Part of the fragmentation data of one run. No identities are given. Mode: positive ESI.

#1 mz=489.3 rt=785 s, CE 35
m=222.2 h=54; m=223.3 h=9; m=239.1 h=13; m=293.2 h=47; m=310.3 h=100; m=311.3 h=12; m=469.4 h=11; m=470.3 h=44; m=471.3 h=34; m=472.4 h=10

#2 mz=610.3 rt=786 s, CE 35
m=195.2 h=16; m=365.3 h=13; m=368.3 h=11; m=397.2 h=100; m=398.3 h=27; m=436.2 h=13; m=448.3 h=90; m=449.3 h=24; m=577.4 h=24; m=578.4 h=9

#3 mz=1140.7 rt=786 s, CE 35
m=1010.6 h=5; m=1081.6 h=100; m=1082.7 h=64; m=1083.6 h=23; m=1084.7 h=10; m=1111.7 h=4; m=1121.7 h=38; m=1122.6 h=20; m=1123.7 h=10

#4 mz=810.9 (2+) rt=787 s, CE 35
m=665.8 h=15; m=679.8 h=40; m=680.6 h=53; m=722.7 h=20; m=736.4 h=100; m=737.3 h=74; m=788.2 h=17; m=793.3 h=13; m=1164.6 h=25; m=1165.6 h=15

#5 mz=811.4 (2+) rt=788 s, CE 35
m=666.0 h=19; m=679.8 h=36; m=680.6 h=37; m=722.6 h=16; m=736.6 h=100; m=737.6 h=24; m=788.2 h=14; m=1065.5 h=9; m=1164.6 h=18; m=1165.5 h=10

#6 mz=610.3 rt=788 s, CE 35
m=195.1 h=15; m=365.3 h=13; m=368.2 h=10; m=397.2 h=93; m=398.2 h=28; m=436.2 h=13; m=448.3 h=100; m=449.3 h=24; m=577.3 h=23; m=578.3 h=9

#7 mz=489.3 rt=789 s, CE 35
m=222.2 h=47; m=223.3 h=7; m=239.2 h=14; m=293.3 h=39; m=310.3 h=100; m=311.4 h=18; m=469.3 h=8; m=470.4 h=84; m=471.3 h=38; m=472.4 h=8

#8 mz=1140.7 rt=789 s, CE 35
m=1010.6 h=7; m=1011.7 h=4; m=1053.7 h=6; m=1081.6 h=100; m=1082.6 h=61; m=1083.7 h=24; m=1084.6 h=6; m=1121.7 h=36; m=1122.7 h=23; m=1123.7 h=9

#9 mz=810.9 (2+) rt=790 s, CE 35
m=666.1 h=26; m=680.1 h=77; m=681.0 h=17; m=736.4 h=100; m=737.1 h=96; m=738.2 h=14; m=788.1 h=29; m=1164.6 h=32; m=1165.6 h=15; m=1221.6 h=15

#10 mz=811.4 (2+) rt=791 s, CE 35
m=665.8 h=11; m=679.8 h=35; m=680.7 h=37; m=722.6 h=18; m=736.6 h=100; m=737.5 h=25; m=788.1 h=17; m=1065.5 h=8; m=1164.6 h=20; m=1165.6 h=12

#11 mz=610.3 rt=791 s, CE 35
m=195.1 h=15; m=365.3 h=11; m=368.3 h=11; m=397.3 h=100; m=398.3 h=22; m=436.1 h=15; m=448.3 h=85; m=449.3 h=24; m=577.4 h=28; m=578.3 h=10

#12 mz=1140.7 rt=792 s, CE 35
m=1010.5 h=6; m=1011.6 h=6; m=1053.8 h=4; m=1081.6 h=100; m=1082.7 h=65; m=1083.8 h=27; m=1084.8 h=5; m=1121.6 h=44; m=1122.6 h=24; m=1123.8 h=9

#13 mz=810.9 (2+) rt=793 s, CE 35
m=665.8 h=10; m=666.5 h=14; m=680.2 h=53; m=722.7 h=16; m=736.7 h=100; m=737.6 h=19; m=787.8 h=10; m=788.6 h=12; m=1164.6 h=15; m=1165.6 h=10

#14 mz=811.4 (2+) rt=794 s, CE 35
m=666.2 h=14; m=680.1 h=55; m=681.1 h=12; m=722.7 h=17; m=736.6 h=100; m=737.6 h=21; m=788.2 h=17; m=1065.5 h=8; m=1164.5 h=17; m=1165.6 h=14

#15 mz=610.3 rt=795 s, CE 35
m=195.1 h=19; m=236.3 h=9; m=365.3 h=11; m=368.3 h=10; m=397.3 h=100; m=398.3 h=28; m=448.3 h=87; m=449.3 h=19; m=577.3 h=27; m=578.3 h=10

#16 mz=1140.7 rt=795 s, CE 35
m=879.5 h=4; m=1010.5 h=6; m=1011.4 h=3; m=1081.6 h=100; m=1082.7 h=55; m=1083.6 h=25; m=1084.7 h=9; m=1121.7 h=51; m=1122.7 h=17; m=1123.7 h=12

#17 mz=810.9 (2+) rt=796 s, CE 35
m=666.2 h=19; m=680.1 h=68; m=681.0 h=16; m=722.4 h=11; m=736.7 h=100; m=737.6 h=15; m=788.0 h=12; m=788.6 h=10; m=1164.6 h=21; m=1165.6 h=11

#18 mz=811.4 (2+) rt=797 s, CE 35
m=666.1 h=17; m=680.1 h=63; m=681.0 h=14; m=722.6 h=19; m=736.7 h=100; m=737.6 h=24; m=788.3 h=15; m=1065.5 h=9; m=1164.6 h=19; m=1165.6 h=12

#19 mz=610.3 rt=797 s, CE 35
m=195.1 h=15; m=365.2 h=12; m=368.3 h=12; m=397.2 h=100; m=398.3 h=23; m=436.1 h=14; m=448.2 h=93; m=449.3 h=21; m=577.4 h=19; m=578.3 h=9

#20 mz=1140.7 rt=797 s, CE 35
m=1010.7 h=8; m=1053.7 h=4; m=1081.6 h=100; m=1082.7 h=68; m=1083.7 h=31; m=1084.7 h=9; m=1121.7 h=42; m=1122.7 h=23; m=1123.7 h=11; m=1124.7 h=5

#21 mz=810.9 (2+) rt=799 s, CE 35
m=666.6 h=17; m=679.9 h=38; m=680.6 h=49; m=722.7 h=18; m=736.7 h=100; m=737.6 h=26; m=788.2 h=18; m=1065.6 h=11; m=1164.6 h=23; m=1165.5 h=18

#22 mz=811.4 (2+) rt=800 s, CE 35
m=666.2 h=15; m=680.1 h=48; m=681.1 h=12; m=722.4 h=9; m=736.7 h=100; m=737.7 h=18; m=788.0 h=15; m=789.1 h=7; m=1164.6 h=16; m=1165.6 h=10

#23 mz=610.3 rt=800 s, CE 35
m=195.1 h=16; m=365.3 h=14; m=368.3 h=11; m=397.3 h=100; m=398.3 h=24; m=436.4 h=11; m=448.2 h=99; m=449.3 h=23; m=577.4 h=22; m=578.4 h=8

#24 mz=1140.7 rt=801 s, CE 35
m=1010.7 h=6; m=1053.6 h=3; m=1081.7 h=100; m=1082.7 h=54; m=1083.7 h=23; m=1084.7 h=6; m=1111.9 h=4; m=1121.7 h=32; m=1122.7 h=17; m=1123.8 h=8

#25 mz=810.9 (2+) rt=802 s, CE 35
m=666.1 h=33; m=680.1 h=88; m=681.0 h=27; m=723.1 h=17; m=736.4 h=92; m=737.1 h=100; m=788.1 h=24; m=1065.4 h=16; m=1164.6 h=38; m=1165.6 h=20

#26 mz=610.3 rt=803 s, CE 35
m=195.1 h=14; m=365.3 h=12; m=368.3 h=11; m=397.3 h=92; m=398.3 h=26; m=436.2 h=14; m=448.2 h=100; m=449.3 h=26; m=577.4 h=28; m=578.3 h=10

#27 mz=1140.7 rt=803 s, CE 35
m=914.5 h=6; m=1010.7 h=5; m=1053.6 h=5; m=1081.7 h=100; m=1082.7 h=69; m=1083.6 h=23; m=1084.8 h=6; m=1121.7 h=41; m=1122.6 h=19; m=1123.6 h=13

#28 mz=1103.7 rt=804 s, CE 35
m=485.3 h=18; m=486.3 h=10; m=647.4 h=22; m=665.4 h=100; m=666.4 h=48; m=892.4 h=19; m=1043.5 h=35; m=1044.6 h=27; m=1083.6 h=18; m=1084.6 h=13

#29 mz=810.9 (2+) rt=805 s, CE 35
m=666.2 h=37; m=679.9 h=49; m=680.6 h=60; m=722.7 h=28; m=736.4 h=100; m=737.1 h=93; m=788.6 h=23; m=1164.6 h=35; m=1165.6 h=21; m=1221.6 h=15

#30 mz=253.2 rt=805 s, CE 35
m=236.2 h=100; m=237.2 h=15

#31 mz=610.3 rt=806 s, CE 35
m=195.1 h=17; m=365.2 h=12; m=368.2 h=13; m=396.6 h=12; m=397.3 h=90; m=398.3 h=28; m=436.2 h=15; m=448.3 h=100; m=449.3 h=29; m=577.3 h=21

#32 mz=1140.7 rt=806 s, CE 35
m=1010.6 h=7; m=1053.7 h=4; m=1081.6 h=100; m=1082.7 h=67; m=1083.7 h=21; m=1084.8 h=6; m=1111.7 h=4; m=1121.7 h=39; m=1122.7 h=23; m=1123.6 h=12

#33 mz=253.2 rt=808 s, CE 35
m=236.1 h=100; m=237.1 h=14

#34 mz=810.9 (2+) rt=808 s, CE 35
m=666.1 h=18; m=679.8 h=32; m=680.6 h=29; m=722.6 h=14; m=736.7 h=100; m=737.5 h=8; m=788.2 h=15; m=1065.6 h=8; m=1164.6 h=19; m=1165.6 h=10

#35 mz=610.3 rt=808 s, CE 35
m=195.2 h=15; m=236.2 h=8; m=365.3 h=14; m=368.3 h=11; m=397.3 h=100; m=398.4 h=23; m=436.2 h=9; m=448.3 h=95; m=449.4 h=23; m=577.3 h=23

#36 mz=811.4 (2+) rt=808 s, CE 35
m=666.1 h=27; m=680.1 h=92; m=681.1 h=23; m=722.8 h=25; m=736.4 h=92; m=737.1 h=100; m=788.2 h=24; m=1065.5 h=13; m=1164.6 h=27; m=1165.6 h=15

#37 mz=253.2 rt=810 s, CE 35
m=236.2 h=100; m=237.2 h=13

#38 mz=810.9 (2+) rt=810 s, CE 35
m=666.1 h=14; m=679.9 h=34; m=680.6 h=36; m=722.6 h=16; m=736.6 h=100; m=737.6 h=19; m=788.1 h=17; m=1065.6 h=10; m=1164.6 h=17; m=1165.5 h=12

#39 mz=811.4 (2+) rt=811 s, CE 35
m=665.8 h=9; m=679.9 h=33; m=680.5 h=31; m=722.7 h=15; m=736.7 h=100; m=737.6 h=23; m=788.1 h=17; m=1065.5 h=8; m=1164.6 h=17; m=1165.6 h=11

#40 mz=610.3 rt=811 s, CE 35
m=195.0 h=13; m=236.2 h=8; m=365.3 h=12; m=368.4 h=12; m=397.3 h=100; m=398.3 h=24; m=436.2 h=10; m=448.3 h=92; m=449.3 h=22; m=577.3 h=25

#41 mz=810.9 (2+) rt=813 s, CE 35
m=666.1 h=15; m=679.9 h=31; m=680.6 h=29; m=722.7 h=12; m=736.6 h=100; m=737.5 h=20; m=788.1 h=18; m=1065.6 h=9; m=1164.6 h=21; m=1165.6 h=11

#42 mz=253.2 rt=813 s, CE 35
m=235.3 h=9; m=236.2 h=100; m=237.3 h=13

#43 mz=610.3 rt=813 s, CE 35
m=195.1 h=17; m=365.2 h=13; m=368.2 h=11; m=397.2 h=100; m=398.2 h=25; m=436.3 h=13; m=448.2 h=91; m=449.3 h=23; m=577.3 h=24; m=578.3 h=11

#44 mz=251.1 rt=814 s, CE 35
m=89.1 h=25; m=114.2 h=5; m=115.1 h=7; m=163.1 h=12; m=192.2 h=8; m=207.3 h=4; m=234.2 h=100; m=235.2 h=16; m=241.8 h=10

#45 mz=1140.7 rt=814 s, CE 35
m=1010.5 h=3; m=1081.6 h=100; m=1082.7 h=47; m=1083.7 h=15; m=1084.7 h=4; m=1111.7 h=3; m=1121.7 h=31; m=1122.6 h=20; m=1123.6 h=7

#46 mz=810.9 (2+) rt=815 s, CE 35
m=666.1 h=30; m=679.8 h=51; m=680.5 h=57; m=722.6 h=25; m=736.4 h=100; m=737.1 h=76; m=788.6 h=16; m=1164.6 h=27; m=1165.7 h=17; m=1221.6 h=15

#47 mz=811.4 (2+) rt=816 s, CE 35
m=666.1 h=19; m=680.2 h=54; m=681.1 h=10; m=722.6 h=12; m=736.7 h=100; m=737.7 h=17; m=788.2 h=15; m=1065.6 h=7; m=1164.6 h=18; m=1165.6 h=11

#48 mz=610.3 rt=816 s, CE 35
m=195.1 h=18; m=365.2 h=14; m=368.2 h=13; m=396.6 h=10; m=397.3 h=89; m=398.3 h=25; m=436.2 h=16; m=448.3 h=100; m=449.2 h=23; m=577.3 h=27

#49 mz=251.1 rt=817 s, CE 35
m=72.0 h=4; m=89.1 h=23; m=114.1 h=6; m=115.1 h=8; m=163.1 h=12; m=192.2 h=9; m=234.2 h=100; m=235.2 h=15; m=241.7 h=22; m=242.3 h=4

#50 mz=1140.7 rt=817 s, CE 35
m=1010.5 h=5; m=1054.7 h=6; m=1081.6 h=100; m=1082.7 h=62; m=1083.7 h=22; m=1084.7 h=6; m=1121.7 h=34; m=1122.6 h=24; m=1123.7 h=8; m=1124.7 h=5

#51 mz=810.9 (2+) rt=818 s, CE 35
m=666.1 h=27; m=680.1 h=100; m=681.1 h=18; m=723.1 h=17; m=736.3 h=97; m=737.1 h=100; m=788.1 h=31; m=1065.4 h=23; m=1164.6 h=30; m=1165.6 h=18

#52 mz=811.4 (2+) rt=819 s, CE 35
m=666.1 h=13; m=680.0 h=53; m=681.0 h=11; m=722.8 h=10; m=736.6 h=100; m=737.6 h=22; m=787.9 h=10; m=1164.5 h=16; m=1165.6 h=12; m=1221.6 h=9

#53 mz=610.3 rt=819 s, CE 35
m=195.1 h=15; m=365.3 h=17; m=368.2 h=12; m=396.5 h=10; m=397.3 h=100; m=398.3 h=26; m=436.2 h=12; m=448.3 h=98; m=449.3 h=22; m=577.3 h=24

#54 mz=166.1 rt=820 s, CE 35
m=120.1 h=100; m=121.1 h=9; m=149.1 h=5

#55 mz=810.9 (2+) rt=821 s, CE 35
m=666.1 h=17; m=679.9 h=31; m=680.5 h=30; m=722.6 h=18; m=736.6 h=100; m=737.6 h=17; m=788.1 h=14; m=1164.6 h=20; m=1165.5 h=12; m=1221.6 h=11

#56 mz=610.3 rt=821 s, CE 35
m=195.1 h=17; m=236.3 h=8; m=365.3 h=12; m=368.2 h=12; m=397.3 h=94; m=398.3 h=27; m=436.2 h=10; m=448.3 h=100; m=449.2 h=25; m=577.3 h=24

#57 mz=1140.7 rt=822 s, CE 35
m=1081.6 h=100; m=1082.7 h=61; m=1083.7 h=31; m=1084.8 h=7; m=1121.6 h=37; m=1122.6 h=21; m=1123.6 h=11

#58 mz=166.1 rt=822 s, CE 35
m=120.1 h=100; m=121.2 h=8; m=149.0 h=5

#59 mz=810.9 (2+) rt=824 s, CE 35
m=666.2 h=16; m=680.1 h=57; m=681.2 h=13; m=722.6 h=15; m=736.6 h=100; m=737.6 h=18; m=788.2 h=13; m=1065.5 h=9; m=1164.5 h=17; m=1221.6 h=9

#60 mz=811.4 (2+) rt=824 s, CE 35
m=666.6 h=9; m=680.1 h=52; m=680.9 h=12; m=722.6 h=14; m=736.6 h=100; m=737.5 h=14; m=788.1 h=13; m=1065.4 h=8; m=1164.6 h=17; m=1165.6 h=13

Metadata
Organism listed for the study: Solanum melongena
Instrument: LTQ-FT (Thermo Fisher Scientific)
Sample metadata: organism: Solanum melongena; tissue: peel of fruit; cultivar: Senryounigou
Data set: Comparison of metabolites among eggplant fruit tissues
Repository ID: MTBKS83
